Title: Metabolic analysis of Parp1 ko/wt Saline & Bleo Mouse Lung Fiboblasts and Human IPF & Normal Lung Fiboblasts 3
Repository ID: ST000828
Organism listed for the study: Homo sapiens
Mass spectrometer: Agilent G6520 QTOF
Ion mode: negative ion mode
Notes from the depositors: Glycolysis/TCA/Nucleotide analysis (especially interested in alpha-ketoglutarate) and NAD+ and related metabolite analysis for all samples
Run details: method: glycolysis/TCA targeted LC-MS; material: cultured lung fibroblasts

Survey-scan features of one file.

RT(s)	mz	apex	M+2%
1942	176.988	1.2e3	-
1942	121.032	1.1e3	-
1942	999.021	8.9e2	-
1942	183.006	7.6e2	-
1943	151.053	1.9e3	-
1946	263.053	1.6e3	-
1947	134.999	7.2e2	-
1948	150.934	7.6e2	-
1949	128.036	1.2e3	-
1949	897.019	9.1e2	-
1949	725.504	9.1e2	-
1949	968.994	7.2e2	-
1950	723.485	1.0e3	-
1951	725.992	7.7e2	-
1952	250.038	8.0e2	-
1953	299.000	8.1e2	-
1956	232.926	7.9e2	-
1957	262.064	7.7e2	-
1957	265.148	7.1e2	-
1958	235.179	1.2e3	-
1959	253.219	1.0e3	-
1959	177.041	8.9e2	-
1960	286.104	7.0e2	-
1961	116.970	1.5e3	-
1962	325.012	7.4e2	-
1962	183.003	7.3e2	-
1962	250.041	7.3e2	-
1963	305.019	9.6e2	-
1964	211.063	7.7e2	-
1966	210.931	1.2e3	-
1966	225.076	8.1e2	-
1966	276.049	7.2e2	-
1967	177.039	1.0e3	-
1969	284.266	1.6e3	-
1969	151.052	1.1e3	-
1969	357.926	9.1e2	-
1969	603.958	8.5e2	-
1969	935.963	8.3e2	-
1969	999.009	7.0e2	-
1970	274.051	1.5e3	-
1971	1031.018	7.8e2	-
1972	253.217	1.3e3	-
1972	316.062	9.1e2	-
1974	684.602	6.9e2	-
1977	227.201	1.8e3	-
1978	274.053	1.3e3	-
1979	195.906	8.6e2	-
1980	225.079	7.6e2	-
1980	299.003	7.5e2	-
1980	232.924	7.4e2	-
1981	286.102	8.7e2	-
1981	174.989	7.3e2	-
1983	130.089	7.3e2	-
1984	176.989	9.2e2	-
1986	113.020	8.7e2	-
1986	357.932	7.3e2	-
1988	151.054	1.3e3	-
1988	150.933	7.3e2	-
1988	199.170	7.2e2	-
1990	208.069	1.5e3	-
1990	177.036	9.2e2	-
1990	209.066	8.1e2	-
1990	223.021	7.7e2	-
1990	176.895	7.5e2	-
1990	325.015	6.9e2	-
1992	121.032	1.2e3	-
1992	158.081	7.7e2	-
1993	174.990	9.4e2	-
1994	345.088	1.1e3	-
1995	248.043	1.7e3	-
1996	435.083	7.5e2	-
1996	423.088	7.4e2	-
1997	723.986	7.3e2	-
1999	757.978	8.4e2	-
2001	284.264	1.5e3	-
2003	941.002	2.4e3	-
2003	227.201	2.1e3	-
2003	1046.005	1.9e3	-
2003	603.958	1.8e3	-
2003	305.017	1.8e3	-
2003	121.037	1.7e3	-
2003	715.973	1.6e3	-
2003	347.008	1.3e3	-
2003	387.016	1.3e3	-
2003	884.006	1.2e3	-
2003	113.020	1.1e3	-
2003	724.487	1.1e3	-
2003	303.231	1.1e3	-
2003	1092.142	1.0e3	-
2003	935.968	9.5e2	-
2003	325.013	9.3e2	-
2003	840.005	9.2e2	-
2003	952.025	8.4e2	-
2003	1010.020	7.8e2	-
2003	195.029	7.6e2	-
2003	201.038	7.5e2	-
2003	319.024	7.3e2	-
2003	858.983	7.0e2	-
2004	807.987	2.6e3	-
2004	693.969	2.6e3	-
